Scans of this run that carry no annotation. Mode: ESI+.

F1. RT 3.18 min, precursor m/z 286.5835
        Mass    Rel. Int.
      85.065            8
      97.103            7
     143.075            8
     155.090            8
     157.064            8
     159.042            8
     175.041            7
     182.115            6
     199.079            6
     204.069            7
     212.007            8
     229.087          100
     255.033            6
     257.068           23
     259.093           12
     266.071           28
     266.279            7
     267.035           11
     274.065           17
     275.045           11
     275.080           16
     283.079            5

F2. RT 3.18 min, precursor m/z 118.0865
        Mass    Rel. Int.
      78.011           10
     115.058           13
     118.084          100

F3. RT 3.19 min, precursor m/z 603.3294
        Mass    Rel. Int.
      81.030           20
     125.058           30
     147.113            4
     163.148            3
     168.062            3
     183.098            7
     243.173           38
     244.177            4
     259.095            4
     278.899            3
     281.079           22
     318.099            3
     327.154            5
     345.239          100
     346.245           30
     347.253            6
     349.100            4
     349.142           82
     350.148           13
     371.107            3
     386.116            5
     491.154            7

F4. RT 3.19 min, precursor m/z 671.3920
        Mass    Rel. Int.
      81.031            9
     119.086            4
     125.059           19
     126.066            4
     164.153            7
     178.029            3
     243.091            4
     243.175           12
     244.173            6
     297.041            5
     320.696            3
     345.241           61
     346.244           22
     347.246            6
     349.145          100
     350.145            9
     388.153            3
     402.149            4
     413.289            3
     420.934            3
     426.656            4
     451.127            3

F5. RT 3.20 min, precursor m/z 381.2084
        Mass    Rel. Int.
     126.070           11
     139.007           11
     155.109           20
     215.025           11
     229.084           20
     248.060           11
     256.078           15
     257.054           12
     257.079           33
     259.088           13
     266.072           20
     271.101           20
     272.098           16
     275.080           16
     278.120           13
     303.055           15
     313.142          100
     322.875           12
     325.036           11
     358.029           14
     371.106           51
     374.064           12

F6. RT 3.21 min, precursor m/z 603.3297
        Mass    Rel. Int.
      81.032           20
     125.057           24
     163.147            7
     183.100           13
     228.078            4
     243.173           52
     244.183            5
     257.062            4
     263.062            6
     266.068            4
     279.177            4
     281.076           17
     299.099            5
     327.160            6
     343.223            4
     345.239          100
     346.170            5
     346.246           28
     349.141           82
     350.145           13
     386.113           11
     491.143            5

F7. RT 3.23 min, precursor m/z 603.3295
        Mass    Rel. Int.
      81.032            7
      82.035            3
     125.059           22
     163.150            4
     183.099            4
     229.088            4
     243.172           41
     244.173            7
     259.101            5
     263.067            4
     266.066            3
     272.069            3
     280.130            5
     281.079           21
     327.156            8
     328.156            3
     345.240          100
     346.245           33
     349.142           70
     350.150            8
     386.113           10
     491.148            5

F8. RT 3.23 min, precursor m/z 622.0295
        Mass    Rel. Int.
     132.987            5
     135.002            6
     246.919            6
     248.920            5
     259.099            5
     289.939            5
     290.080            6
     291.932            7
     331.947            5
     333.067            4
     335.047            4
     381.000            6
     386.110            4
     393.298            6
     395.120            4
     401.111            8
     477.017            4
     477.984           11
     539.967            5
     540.007           13
     540.043            5
     622.028          100

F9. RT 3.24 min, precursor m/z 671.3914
        Mass    Rel. Int.
      81.031            8
     125.056           11
     135.005            5
     149.131            5
     209.074            6
     243.172           42
     244.173            5
     268.137            7
     287.079            6
     292.835            5
     300.081            6
     345.242           86
     346.197            5
     346.245           55
     349.084            6
     349.141          100
     349.866            7
     350.141           29
     351.152            9
     435.140            6
     544.214            6
     570.979            5

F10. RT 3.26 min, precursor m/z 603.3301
        Mass    Rel. Int.
      81.031           26
      90.977            3
     107.085            7
     125.058           17
     243.174           41
     259.096            3
     271.096            2
     281.078           13
     285.114            2
     327.162           10
     331.013            2
     345.242          100
     345.288            2
     346.243           18
     349.141           71
     350.141            6
     379.066            5
     386.107            3
     387.113            5
     491.142            4
     491.652            3
     492.144            3

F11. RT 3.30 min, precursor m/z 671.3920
        Mass    Rel. Int.
     125.056           18
     154.076            3
     161.127            3
     183.038            4
     183.102            4
     186.787            3
     189.061            3
     243.169           17
     281.080            5
     283.123            3
     303.055            7
     345.243           39
     346.240           12
     347.036            3
     347.237            6
     349.141          100
     350.151           15
     367.148            5
     397.081            4
     407.123            4
     426.134            5
     429.125            4

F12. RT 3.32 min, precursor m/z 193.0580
        Mass    Rel. Int.
     107.051           14
     113.003           20
     127.053           17
     129.070           14
     134.031           19
     136.049           11
     140.030           27
     142.036           17
     143.024           36
     145.066           19
     152.032           33
     160.023           28
     161.036          100
     168.036           17
     169.913           14
     170.043           50
     183.034           20
     184.223           21

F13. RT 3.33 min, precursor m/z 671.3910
        Mass    Rel. Int.
      82.072            4
     125.059           15
     141.019            5
     148.124            4
     161.133            4
     163.150            8
     183.101            4
     229.086            5
     243.177           12
     244.174            8
     251.070            5
     333.041            4
     345.240           80
     346.246           16
     347.253            7
     349.058            5
     349.099            5
     349.143          100
     350.149           34
     445.126            5
     459.190            4
     521.149            4

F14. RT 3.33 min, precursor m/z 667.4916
        Mass    Rel. Int.
      81.031            9
     125.057            9
     161.143            5
     181.095            6
     194.814            6
     229.046            5
     243.173           37
     244.171            5
     259.092            5
     297.042            5
     299.028            5
     327.163            8
     331.213            5
     343.221            6
     345.242          100
     346.246           27
     349.138           38
     350.142            5
     401.119            7
     426.142            8
     574.958            6
     627.214            5

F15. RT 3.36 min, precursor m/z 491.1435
        Mass    Rel. Int.
     187.042           14
     189.050           14
     219.055           13
     229.051           20
     229.084           30
     245.119           14
     251.071           28
     257.059           14
     258.855           12
     259.097           67
     260.100           73
     261.100           21
     261.185           14
     265.084          100
     267.034           14
     267.099           36
     285.051           17
     371.103           21
     378.112           14
     386.112           60
     388.740           12
     395.127           18

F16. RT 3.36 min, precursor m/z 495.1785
        Mass    Rel. Int.
      79.054            7
      98.986            5
     119.091            6
     173.078           11
     229.086            8
     230.086            5
     251.074           26
     252.074           10
     264.057            6
     265.030           11
     265.085          100
     266.038            5
     266.091           20
     267.100           82
     268.101           11
     269.078           11
     310.771            5
     353.052            5
     360.068            5
     395.102            5
     396.116            5
     492.141            5

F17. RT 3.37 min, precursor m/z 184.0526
        Mass    Rel. Int.
      97.968           17
     113.966           27
     115.055           18
     130.968           19
     134.017           21
     141.957           52
     143.026           19
     152.031           33
     155.039           25
     155.080           25
     157.066           35
     159.969           38
     161.037          100
     161.099           24
     163.028           18
     166.076           20
     170.043           76
     171.050           21
     173.046           21
     173.091           20
     179.046           44
     182.051           98

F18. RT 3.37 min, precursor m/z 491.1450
        Mass    Rel. Int.
     190.060           13
     225.018           17
     229.084           33
     251.067           57
     259.099           53
     260.099           62
     261.105           20
     263.072           10
     263.128           16
     263.156           19
     265.083          100
     266.077           18
     267.102           52
     268.095           10
     272.074           14
     281.078           21
     313.048           12
     377.107           16
     384.186           10
     386.110           42
     387.115           14
     422.066           15

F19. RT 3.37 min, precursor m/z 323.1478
        Mass    Rel. Int.
     127.055            5
     185.059            7
     213.054           15
     227.039            4
     229.053           14
     239.070           14
     241.046            7
     241.087            6
     253.086            5
     253.897            4
     255.064            9
     259.029            5
     266.071            5
     271.100            5
     281.079          100
     282.085           10
     283.089            6
     285.112            8
     297.112            6
     299.092           23
     300.090           10
     323.149           18

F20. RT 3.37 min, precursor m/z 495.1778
        Mass    Rel. Int.
      99.986            6
     173.076           12
     235.134           10
     245.112            6
     249.033            7
     251.068           31
     264.096            8
     265.082          100
     267.103           47
     268.101           10
     269.086            7
     270.022            7
     276.083            9
     281.085            7
     282.087            6
     285.107            6
     299.202            7
     304.986           12
     371.101            8
     383.156           14
     388.108            8
     394.119            7

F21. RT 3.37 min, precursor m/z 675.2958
        Mass    Rel. Int.
      81.034            7
     164.148            8
     167.040            6
     244.175            6
     259.097            9
     271.021            7
     283.019            7
     345.240           26
     346.251           13
     347.251            9
     349.073           12
     349.141          100
     350.145           29
     351.144           15
     370.892            9
     408.161            6
     415.221            7
     516.132            6
     533.296            6
     536.227            6
     540.034            6
     653.589            8

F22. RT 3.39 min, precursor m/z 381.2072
        Mass    Rel. Int.
     200.046           12
     206.052           12
     215.075           14
     217.061           11
     243.103           20
     251.071           18
     257.079           35
     258.065           11
     266.075           17
     267.030           16
     275.074           19
     303.059           18
     309.068           11
     313.143           88
     314.156           12
     330.184           17
     338.153           12
     357.083           11
     358.825           20
     362.090           12
     371.106          100
     379.066           20

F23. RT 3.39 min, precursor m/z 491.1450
        Mass    Rel. Int.
     132.055           13
     189.050           11
     217.035           11
     229.087           14
     230.059           10
     230.088           12
     245.115           11
     246.066            8
     251.064            8
     259.097           46
     260.101           36
     265.084          100
     267.042            7
     267.108           13
     272.970            7
     281.028            7
     281.073           27
     300.021            7
     339.171            8
     386.109           28
     395.114           10
     400.119            8

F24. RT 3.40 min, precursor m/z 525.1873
        Mass    Rel. Int.
      91.055           10
     119.072            6
     141.026           14
     229.086           14
     264.073            7
     265.086          100
     266.087           17
     267.035            9
     267.102           43
     268.100           17
     281.080           54
     282.081            9
     283.929            6
     297.050            6
     299.165            7
     315.103           11
     362.102            6
     405.130           10
     411.134            7
     423.115            6
     502.147            6
     517.498            6

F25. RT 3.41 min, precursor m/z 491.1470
        Mass    Rel. Int.
     228.075            9
     229.082           14
     230.054            8
     230.089           12
     231.089            7
     233.081            8
     241.083            9
     251.077           19
     255.097            7
     259.096           58
     260.102           38
     261.104           12
     261.187           10
     265.085          100
     266.074            7
     267.107           18
     285.046            6
     303.056            9
     345.238            6
     386.110           52
     387.115           10
     398.123            8

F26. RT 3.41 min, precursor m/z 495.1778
        Mass    Rel. Int.
     169.064            6
     175.034            6
     176.040            8
     177.015            7
     185.043            5
     251.066           26
     252.075            6
     264.049            6
     264.942            5
     265.084           85
     266.085           22
     267.100          100
     268.099           11
     269.213            8
     277.102            6
     310.091            8
     315.054            6
     325.094            6
     366.110            5
     370.207            6
     371.339            6
     382.079            7

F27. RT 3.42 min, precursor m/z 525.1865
        Mass    Rel. Int.
     205.037            6
     240.200            7
     258.073            7
     265.084          100
     265.183            6
     266.088           18
     267.038           13
     267.100           66
     268.106           11
     281.078           45
     282.080           10
     297.059            8
     297.095            7
     299.088           13
     321.022            6
     330.851            7
     358.162            6
     371.107           14
     405.126           14
     420.136            6
     492.144            8
     505.199            6

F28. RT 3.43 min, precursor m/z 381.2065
        Mass    Rel. Int.
      80.052           10
     137.057           12
     159.085           11
     168.058           11
     173.054           13
     175.035           11
     176.049           10
     183.074           15
     202.060            9
     216.108            9
     229.089            9
     230.091           15
     257.080           31
     267.041            9
     271.097           20
     287.033            9
     313.146          100
     314.143           21
     339.158           10
     362.073           10
     371.110           40
     375.078           11

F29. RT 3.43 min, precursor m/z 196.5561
        Mass    Rel. Int.
      74.970            7
     106.026           16
     108.961            6
     115.054            8
     123.084            9
     134.020           24
     143.025           27
     152.031           50
     152.070           12
     155.091            7
     161.036           82
     169.054           10
     170.044          100
     173.047           22
     176.047           15
     179.046           28
     180.179            7
     181.043            7
     182.052           26
     185.057            8
     186.061            9
     193.056           29

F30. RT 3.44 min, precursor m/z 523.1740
        Mass    Rel. Int.
     189.052           18
     229.091           16
     259.087           12
     263.133           13
     265.087           75
     266.083           16
     267.099           50
     268.097           11
     281.079          100
     282.080           33
     297.054           10
     299.090           18
     306.099            9
     313.044           11
     315.099           10
     323.038           12
     379.123           11
     387.121           10
     411.134           11
     433.132           13
     489.076           10
     498.498           23

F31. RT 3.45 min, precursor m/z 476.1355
        Mass    Rel. Int.
     229.087           27
     251.069          100
     252.075            9
     257.059            7
     267.068            3
     269.078           13
     371.107            8

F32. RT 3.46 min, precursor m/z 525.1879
        Mass    Rel. Int.
     151.153            7
     159.037            8
     187.044            9
     221.195            9
     229.085           18
     249.014            7
     256.987            7
     265.084          100
     266.090           19
     267.035           11
     267.099           54
     268.065           11
     268.105           30
     281.079           56
     282.081           14
     295.162            8
     299.092            7
     315.056           10
     386.111            9
     405.120           12
     411.137            7
     523.124            8

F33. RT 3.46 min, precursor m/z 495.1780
        Mass    Rel. Int.
      84.948            6
     109.065            7
     161.130            6
     251.066           13
     263.203            7
     264.061            6
     264.971            7
     265.083          100
     266.089           17
     267.102           80
     268.103           16
     269.080            9
     269.132            6
     272.072            6
     272.921            6
     291.069            7
     306.958            6
     364.050            6
     385.083           12
     385.119            6
     388.107            6
     464.560            7

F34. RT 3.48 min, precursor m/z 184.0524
        Mass    Rel. Int.
      97.973           17
     113.966           13
     128.017           11
     129.068           11
     131.974           33
     141.958           36
     142.963           11
     143.085           16
     146.962           10
     150.014           12
     152.030           39
     154.069           11
     155.065           10
     159.034           18
     159.965           31
     161.038          100
     163.121           15
     169.954           10
     170.042           58
     175.043           11
     181.983           12
     182.051           24

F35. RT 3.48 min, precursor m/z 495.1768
        Mass    Rel. Int.
     147.038            7
     159.080            7
     171.063            7
     213.059            9
     230.792            7
     251.070           19
     259.095           15
     265.085          100
     266.086           16
     267.069           11
     267.100           89
     268.102           19
     269.080           11
     285.118           10
     290.078            7
     309.010            7
     383.067            8
     387.115           18
     394.111            7
     394.144            7
     419.013            8
     424.901            8

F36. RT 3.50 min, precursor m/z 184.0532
        Mass    Rel. Int.
      98.018           15
      99.966           18
     106.023           23
     107.949           16
     113.963           40
     130.060           20
     131.051           17
     141.960           65
     142.962           29
     143.026           35
     147.083           19
     152.028           59
     157.066           24
     159.968           15
     161.035          100
     162.026           17
     164.036           18
     170.041           74
     173.048           16
     173.201           16
     179.049           17
     181.125           15

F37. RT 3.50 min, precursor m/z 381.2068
        Mass    Rel. Int.
     135.004            7
     216.037            8
     227.072            6
     229.047           12
     229.084           14
     229.159            7
     248.055            9
     251.065            7
     257.068           12
     259.096           11
     265.087            6
     266.070           20
     267.075            5
     269.096            6
     271.109            7
     313.145          100
     313.176           16
     314.150           17
     348.375            5
     362.721            7
     371.109           26
     371.243            6

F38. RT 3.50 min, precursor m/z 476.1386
        Mass    Rel. Int.
     229.087           16
     230.091            5
     245.119            3
     248.064            2
     251.069          100
     252.073            9
     269.080           16
     270.076            2
     275.075            2

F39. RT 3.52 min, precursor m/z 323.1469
        Mass    Rel. Int.
     140.058            4
     183.082            4
     209.094            6
     211.082            5
     217.053            5
     227.073            6
     229.045            5
     233.094            4
     236.081            4
     237.995            4
     239.072           17
     241.048            9
     253.084            4
     255.066           13
     271.093           10
     281.080          100
     282.082           18
     283.080            4
     299.085            9
     300.089            6
     303.056            7
     323.148           14

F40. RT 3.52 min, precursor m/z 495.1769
        Mass    Rel. Int.
     150.953            5
     214.868            5
     229.084           10
     239.082            5
     246.133            6
     249.076            9
     251.070           34
     252.077            6
     259.110            5
     265.085          100
     266.093            8
     267.096           42
     268.070            5
     268.101           10
     269.078            9
     275.081            7
     285.130            6
     315.038            5
     362.097            6
     372.111            6
     378.132            8
     380.117            7

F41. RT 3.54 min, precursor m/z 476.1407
        Mass    Rel. Int.
     175.037            4
     229.085           25
     230.091            6
     246.128            2
     251.069          100
     252.069            8
     257.061            5
     266.081            2
     269.077           12
     319.024            2
     371.103            2
     372.108            3

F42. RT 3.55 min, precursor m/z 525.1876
        Mass    Rel. Int.
     145.102            7
     163.148           11
     225.017           10
     229.103            9
     251.128            7
     265.082          100
     266.086           24
     267.102           67
     269.076           13
     281.078           52
     282.076            9
     287.070            8
     290.046            7
     299.098           18
     308.114            9
     309.103            8
     340.072           10
     367.150           11
     388.121            8
     411.141            7
     418.134           11
     420.137           15

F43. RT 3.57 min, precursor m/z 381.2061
        Mass    Rel. Int.
     151.090            6
     155.062           11
     201.053            6
     209.063            8
     219.016            7
     229.084           18
     244.111            7
     248.070           17
     250.057            9
     251.064           12
     257.066            9
     266.068           13
     270.126            9
     275.078           26
     293.077            7
     313.144          100
     314.137           17
     321.014            6
     355.124            7
     362.098           16
     371.105           62
     379.078            9

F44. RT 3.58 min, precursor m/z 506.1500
        Mass    Rel. Int.
     213.059            2
     229.088           11
     230.095            3
     251.069           39
     252.075            6
     259.097           25
     260.100            5
     269.076            4
     281.026            2
     281.079          100
     282.083            9
     299.090           18
     300.093            2
     386.100            2
     395.123            2
     401.114            4

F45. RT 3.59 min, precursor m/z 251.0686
        Mass    Rel. Int.
     103.078            5
     117.089            3
     153.051            3
     169.097            4
     178.044            4
     185.038            4
     195.075            1
     203.182            3
     204.895            2
     209.048            3
     222.081            5
     226.064            4
     249.107            2
     251.069          100

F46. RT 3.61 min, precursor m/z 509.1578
        Mass    Rel. Int.
     251.069           38
     252.071            5
     265.085            2
     269.077            3
     281.080          100
     282.082           16
     283.086            2
     299.091           18
     300.091            4

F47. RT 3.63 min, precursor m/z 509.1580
        Mass    Rel. Int.
     251.068           49
     252.072            8
     265.087            2
     269.076            7
     281.079          100
     282.083           18
     283.113            2
     299.091           18
     300.094            3

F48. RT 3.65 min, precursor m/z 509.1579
        Mass    Rel. Int.
     251.068           42
     252.071            4
     269.078           11
     281.079          100
     282.084           17
     283.089            2
     299.089           12
     300.094            2

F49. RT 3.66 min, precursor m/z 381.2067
        Mass    Rel. Int.
      83.050           10
     157.065           10
     178.057           10
     215.031           15
     229.047           11
     229.088           32
     242.977           10
     244.130           11
     249.012           10
     257.076           32
     266.073           69
     271.090           20
     271.122           11
     275.076           22
     303.065           12
     313.141          100
     314.145           27
     315.166           10
     343.052           10
     362.102           28
     371.108           37
     379.083           11

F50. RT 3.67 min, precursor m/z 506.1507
        Mass    Rel. Int.
     214.061            2
     229.085            5
     243.102            2
     251.067           42
     252.072            7
     259.097           23
     260.105            5
     269.080            6
     281.080          100
     282.083            8
     299.087           18
     300.088            3
     322.104            3
     386.118            2

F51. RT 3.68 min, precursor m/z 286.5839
        Mass    Rel. Int.
     144.961           10
     159.047            9
     173.101           12
     175.022            9
     187.041           18
     205.986           10
     206.995           10
     211.126            9
     216.064           10
     229.087          100
     229.984           10
     245.029            9
     247.104           10
     248.080           10
     257.067           21
     266.070           28
     266.225           14
     273.020           11
     273.069           13
     273.122           12
     274.086           13
     275.075           71

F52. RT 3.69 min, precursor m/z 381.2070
        Mass    Rel. Int.
     123.054            7
     142.072            7
     167.948            7
     182.921            8
     201.094            7
     215.036           15
     217.054            7
     229.089           13
     239.067            7
     242.890            7
     257.067           16
     266.078            8
     267.083            7
     295.204            9
     313.144          100
     314.148           23
     331.172            7
     338.053            9
     340.035            8
     362.141            7
     371.106           72
     373.099            8

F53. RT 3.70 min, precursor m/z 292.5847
        Mass    Rel. Int.
     146.976            3
     148.005            2
     151.103            2
     173.058            2
     180.083            2
     197.996            2
     227.006            3
     229.084            3
     232.884            3
     236.001            3
     251.069          100
     251.200            3
     252.071           14
     259.063            2
     259.094            2
     269.085           21
     273.092            3
     279.988            4
     281.081            3
     289.075            4
     290.078            5

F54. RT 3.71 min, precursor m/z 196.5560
        Mass    Rel. Int.
     117.054            5
     128.064            5
     129.069            5
     134.017           11
     139.946            5
     143.026           45
     146.961            5
     152.031           35
     158.036            5
     161.035           53
     164.041            6
     167.034            6
     169.066            8
     170.041          100
     172.200            5
     173.045            9
     179.047           23
     181.045            6
     182.051           15
     184.051            9
     193.013            5
     193.056           32

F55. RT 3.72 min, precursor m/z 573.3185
        Mass    Rel. Int.
      81.031            7
      81.073            3
     121.102            4
     125.057           12
     183.102            7
     229.080            6
     243.172           41
     244.174            3
     251.068            5
     259.099            3
     281.078            3
     303.010            4
     318.986            4
     327.146            5
     344.227            4
     345.241          100
     346.242           18
     349.058            5
     349.141           82
     350.138            4
     361.064           12
     379.071            8

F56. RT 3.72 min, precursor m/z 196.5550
        Mass    Rel. Int.
     123.080            7
     129.072            8
     134.023           14
     143.029           10
     152.010            7
     152.031           78
     155.085           11
     161.036           93
     161.147            7
     164.038            7
     165.068            8
     170.042          100
     171.050            7
     173.044            7
     173.057            8
     176.993            7
     179.045           18
     182.051           18
     184.053           11
     185.065            9
     193.060           16
     194.059           10

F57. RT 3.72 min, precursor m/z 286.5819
        Mass    Rel. Int.
     101.964            8
     131.050           11
     163.114            7
     170.943            7
     173.062           12
     174.064            9
     175.037           12
     187.040           10
     189.050            8
     198.129            7
     211.076            7
     213.022            8
     229.090           65
     241.070            7
     257.066           31
     258.055            8
     266.074           35
     273.071           17
     275.077          100
     278.072            8
     285.040            8
     285.074            8

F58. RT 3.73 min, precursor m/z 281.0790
        Mass    Rel. Int.
      91.058            2
      95.085            2
      97.104            2
     100.043            2
     112.112            2
     117.070            2
     157.019            2
     181.989            2
     198.018            2
     220.127            3
     221.124            2
     221.957            2
     240.908            2
     251.091            2
     263.126            2
     264.085            2
     272.229            2
     278.096            2
     279.031            3
     279.141            2
     279.229            2
     281.080          100

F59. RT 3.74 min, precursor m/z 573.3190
        Mass    Rel. Int.
      81.031           29
      95.086            5
     119.084            8
     125.058           13
     163.151            6
     183.098           10
     203.183            5
     243.171           38
     249.111            6
     251.061            4
     299.172            5
     332.971            4
     345.240           90
     346.246           23
     347.252            7
     349.064            9
     349.143          100
     350.144            7
     361.055            9
     362.067            5
     379.069           12
     420.149            4

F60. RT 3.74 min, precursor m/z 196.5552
        Mass    Rel. Int.
      89.055            5
      97.065            5
     106.026            6
     109.023            5
     126.014            6
     126.951            5
     134.020           21
     143.026           26
     145.020            5
     149.025            5
     152.033           22
     152.064            6
     155.087            6
     161.036          100
     168.059            5
     170.040           34
     171.115            5
     172.088            5
     173.047           15
     179.043           14
     184.051           10
     193.061           13

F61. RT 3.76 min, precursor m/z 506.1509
        Mass    Rel. Int.
     201.053            3
     227.076            3
     229.047            4
     229.084            5
     251.068           40
     252.071            2
     253.102            2
     259.099           25
     269.078            8
     281.078          100
     282.080            6
     285.042            3
     299.090           16
     300.090            4
     370.965            2
     371.092            2
     401.120            3
     503.242            2

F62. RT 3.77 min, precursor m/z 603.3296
        Mass    Rel. Int.
      81.030           12
     107.087            6
     125.057           24
     126.060            4
     147.118            4
     203.180            3
     243.173           40
     244.180            7
     245.178            4
     281.078           25
     299.094            7
     327.154            9
     345.241          100
     346.246           24
     347.247            4
     349.142           75
     350.148            7
     361.054            3
     371.105            5
     386.108            6
     393.121            4
     418.128            3

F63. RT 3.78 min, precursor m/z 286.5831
        Mass    Rel. Int.
      80.937           11
     129.050           14
     134.980           13
     156.008           19
     159.043           17
     172.098           10
     175.038           25
     194.920           12
     202.998           16
     211.076           11
     213.060           15
     215.068           10
     216.060           13
     217.035           11
     229.085          100
     248.060           27
     252.072           15
     256.064           26
     257.065           48
     265.078           12
     266.072           50
     275.075           92

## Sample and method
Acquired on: maXis 4G
Sample: run type: blank; method: maXis 4G LC-MS
Dataset: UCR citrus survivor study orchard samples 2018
